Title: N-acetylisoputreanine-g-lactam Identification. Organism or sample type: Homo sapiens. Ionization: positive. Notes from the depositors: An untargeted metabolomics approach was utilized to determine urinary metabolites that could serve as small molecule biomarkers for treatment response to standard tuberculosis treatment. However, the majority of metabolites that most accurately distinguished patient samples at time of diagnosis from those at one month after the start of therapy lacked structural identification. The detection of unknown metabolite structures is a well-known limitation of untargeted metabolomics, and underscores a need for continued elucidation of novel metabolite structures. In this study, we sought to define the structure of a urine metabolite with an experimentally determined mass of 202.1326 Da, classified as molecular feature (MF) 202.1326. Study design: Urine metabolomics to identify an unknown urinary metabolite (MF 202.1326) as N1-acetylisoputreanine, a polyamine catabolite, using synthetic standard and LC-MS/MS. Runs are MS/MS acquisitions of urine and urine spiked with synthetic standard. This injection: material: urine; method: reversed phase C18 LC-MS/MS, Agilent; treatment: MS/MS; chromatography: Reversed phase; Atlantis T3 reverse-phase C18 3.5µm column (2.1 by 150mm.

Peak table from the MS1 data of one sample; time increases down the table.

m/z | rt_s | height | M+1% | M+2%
136.058 | 439 | 2.3e3 | - | -
201.160 | 439 | 2.4e3 | - | -
134.100 | 439 | 2.3e3 | - | -
145.054 | 441 | 2.8e3 | - | -
146.080 | 441 | 2.0e3 | - | -
97.041 | 441 | 1.5e3 | - | -
103.041 | 441 | 1.4e3 | - | -
101.202 | 441 | 1.3e3 | - | -
189.053 | 441 | 1.7e3 | - | -
99.088 | 442 | 1.5e3 | - | -
153.069 | 443 | 1.8e3 | - | -
100.323 | 443 | 1.7e3 | - | -
123.066 | 443 | 1.7e3 | - | -
158.974 | 443 | 1.6e3 | - | -
100.297 | 443 | 2.0e3 | - | -
105.039 | 443 | 2.0e3 | - | -
89.062 | 443 | 1.7e3 | - | -
159.068 | 444 | 2.2e3 | - | -
84.039 | 444 | 1.9e3 | - | -
158.975 | 445 | 1.5e3 | - | -
99.091 | 445 | 1.7e3 | - | -
134.098 | 447 | 2.6e3 | - | -
138.061 | 447 | 1.6e3 | - | -
183.151 | 448 | 1.7e3 | - | -
212.968 | 448 | 1.5e3 | - | -
130.088 | 449 | 2.4e3 | - | -
102.104 | 449 | 2.2e3 | - | -
105.038 | 449 | 1.8e3 | - | -
189.055 | 451 | 1.8e3 | - | -
131.985 | 451 | 1.3e3 | - | -
89.063 | 452 | 1.6e3 | - | -
129.055 | 453 | 3.0e3 | - | -
145.047 | 453 | 2.7e3 | - | -
153.069 | 453 | 1.5e3 | - | -
111.055 | 454 | 1.4e3 | - | -
110.031 | 455 | 2.6e3 | - | -
117.065 | 455 | 2.0e3 | - | -
113.060 | 455 | 1.6e3 | - | -
129.102 | 455 | 1.8e3 | - | -
219.209 | 457 | 2.1e3 | - | -
138.062 | 457 | 1.5e3 | - | -
117.069 | 457 | 2.4e3 | - | -
139.053 | 457 | 2.1e3 | - | -
105.039 | 458 | 2.1e3 | - | -
189.050 | 458 | 1.8e3 | - | -
102.972 | 459 | 2.5e3 | - | -
181.070 | 459 | 1.8e3 | - | -
123.062 | 460 | 2.5e3 | - | -
98.061 | 460 | 1.9e3 | - | -
118.015 | 460 | 1.4e3 | - | -
131.072 | 461 | 1.6e3 | - | -
117.067 | 461 | 2.0e3 | - | -
152.095 | 461 | 1.8e3 | - | -
130.088 | 462 | 2.3e3 | - | -
116.107 | 462 | 2.0e3 | - | -
113.063 | 463 | 1.8e3 | - | -
207.112 | 463 | 1.7e3 | - | -
212.966 | 463 | 1.4e3 | - | -
159.070 | 463 | 2.0e3 | - | -
98.988 | 463 | 1.6e3 | - | -
160.098 | 463 | 1.5e3 | - | -
133.106 | 464 | 1.3e3 | - | -
145.055 | 465 | 2.4e3 | - | -
105.042 | 465 | 2.0e3 | - | -
89.061 | 465 | 1.4e3 | - | -
100.297 | 465 | 2.0e3 | - | -
96.047 | 465 | 1.4e3 | - | -
134.099 | 466 | 2.5e3 | - | -
113.065 | 466 | 1.4e3 | - | -
136.056 | 467 | 3.0e3 | - | -
117.072 | 467 | 2.0e3 | - | -
146.082 | 467 | 2.0e3 | - | -
131.985 | 468 | 1.4e3 | - | -
102.104 | 469 | 2.5e3 | - | -
107.025 | 470 | 2.1e3 | - | -
159.067 | 471 | 2.5e3 | - | -
189.053 | 471 | 2.1e3 | - | -
127.075 | 471 | 1.4e3 | - | -
84.036 | 471 | 1.4e3 | - | -
133.104 | 471 | 1.4e3 | - | -
102.109 | 472 | 2.5e3 | - | -
110.041 | 472 | 2.0e3 | - | -
173.985 | 473 | 1.6e3 | - | -
145.052 | 474 | 2.9e3 | - | -
116.111 | 474 | 2.1e3 | - | -
152.096 | 475 | 1.8e3 | - | -
84.089 | 476 | 2.0e3 | - | -
105.037 | 476 | 1.9e3 | - | -
227.128 | 476 | 1.7e3 | - | -
101.060 | 477 | 2.5e3 | - | -
158.975 | 477 | 1.4e3 | - | -
143.059 | 477 | 2.7e3 | - | -
144.101 | 477 | 2.3e3 | - | -
110.030 | 477 | 2.1e3 | - | -
189.054 | 477 | 1.5e3 | - | -
146.079 | 478 | 2.0e3 | - | -
153.071 | 479 | 1.7e3 | - | -
139.051 | 479 | 1.7e3 | - | -
183.148 | 479 | 1.6e3 | - | -
131.072 | 479 | 1.5e3 | - | -
102.104 | 480 | 2.2e3 | - | -
212.972 | 480 | 1.3e3 | - | -
130.090 | 481 | 2.5e3 | - | -
189.051 | 481 | 1.8e3 | - | -
166.051 | 481 | 1.3e3 | - | -
201.161 | 483 | 2.4e3 | - | -
73.065 | 483 | 1.4e3 | - | -
113.061 | 483 | 1.9e3 | - | -
90.055 | 483 | 1.3e3 | - | -
102.055 | 484 | 2.4e3 | - | -
110.032 | 484 | 2.2e3 | - | -
138.060 | 484 | 1.4e3 | - | -
146.082 | 485 | 1.9e3 | - | -
143.059 | 486 | 2.3e3 | - | -
84.040 | 487 | 1.7e3 | - | -
212.968 | 487 | 1.6e3 | - | -
168.068 | 488 | 1.5e3 | - | -
181.068 | 489 | 1.7e3 | - | -
97.041 | 489 | 1.4e3 | - | -
118.014 | 489 | 1.4e3 | - | -
207.112 | 489 | 1.5e3 | - | -
84.035 | 489 | 1.5e3 | - | -
116.109 | 490 | 2.2e3 | - | -
100.324 | 491 | 1.7e3 | - | -
139.052 | 492 | 2.0e3 | - | -
145.054 | 493 | 2.8e3 | - | -
163.045 | 493 | 2.5e3 | - | -
118.017 | 493 | 1.5e3 | - | -
158.086 | 493 | 1.3e3 | - | -
131.072 | 493 | 1.4e3 | - | -
117.068 | 495 | 2.6e3 | - | -
144.099 | 495 | 2.2e3 | - | -
130.089 | 496 | 2.6e3 | - | -
158.974 | 496 | 1.5e3 | - | -
111.061 | 496 | 1.4e3 | - | -
143.059 | 497 | 2.3e3 | - | -
138.063 | 497 | 1.5e3 | - | -
159.067 | 497 | 2.1e3 | - | -
152.094 | 497 | 1.8e3 | - | -
110.057 | 497 | 1.5e3 | - | -
102.106 | 498 | 2.3e3 | - | -
123.064 | 499 | 2.1e3 | - | -
99.091 | 499 | 1.8e3 | - | -
113.063 | 499 | 1.5e3 | - | -
145.048 | 501 | 3.0e3 | - | -
116.107 | 501 | 2.3e3 | - | -
189.052 | 503 | 1.4e3 | - | -
86.063 | 503 | 2.7e3 | - | -
139.051 | 503 | 1.6e3 | - | -
127.040 | 504 | 2.8e3 | - | -
127.075 | 504 | 1.4e3 | - | -
168.072 | 505 | 1.4e3 | - | -
123.060 | 505 | 2.3e3 | - | -
100.297 | 506 | 2.0e3 | - | -
181.073 | 506 | 1.7e3 | - | -
89.063 | 507 | 1.5e3 | - | -
219.209 | 507 | 2.1e3 | - | -
189.056 | 507 | 1.5e3 | - | -
118.017 | 508 | 1.7e3 | - | -
73.063 | 509 | 1.5e3 | - | -
84.040 | 509 | 1.5e3 | - | -
61.262 | 510 | 1.3e3 | - | -
97.043 | 511 | 1.5e3 | - | -
189.051 | 512 | 1.6e3 | - | -
98.064 | 512 | 1.4e3 | - | -
123.063 | 513 | 2.1e3 | - | -
105.039 | 513 | 2.1e3 | - | -
153.071 | 513 | 1.6e3 | - | -
99.048 | 514 | 1.4e3 | - | -
168.067 | 515 | 1.4e3 | - | -
130.089 | 515 | 2.2e3 | - | -
96.048 | 515 | 1.3e3 | - | -
143.056 | 516 | 2.3e3 | - | -
102.103 | 517 | 2.3e3 | - | -
117.066 | 517 | 2.8e3 | - | -
129.057 | 518 | 2.9e3 | - | -
107.026 | 518 | 2.0e3 | - | -
219.208 | 518 | 1.8e3 | - | -
138.061 | 518 | 1.4e3 | - | -
117.070 | 519 | 2.1e3 | - | -
153.066 | 521 | 1.6e3 | - | -
130.119 | 521 | 1.3e3 | - | -
183.148 | 522 | 1.9e3 | - | -
61.250 | 523 | 1.3e3 | - | -
131.074 | 523 | 1.3e3 | - | -
97.043 | 523 | 1.3e3 | - | -
130.092 | 524 | 2.3e3 | - | -
116.106 | 524 | 2.0e3 | - | -
129.103 | 524 | 1.7e3 | - | -
144.101 | 524 | 2.5e3 | - | -
105.041 | 524 | 1.9e3 | - | -
181.076 | 524 | 1.3e3 | - | -
117.067 | 525 | 2.4e3 | - | -
189.053 | 525 | 1.9e3 | - | -
166.059 | 525 | 1.4e3 | - | -
116.112 | 526 | 2.2e3 | - | -
163.047 | 526 | 2.1e3 | - | -
89.062 | 526 | 1.5e3 | - | -
145.046 | 528 | 2.7e3 | - | -
113.062 | 528 | 1.9e3 | - | -
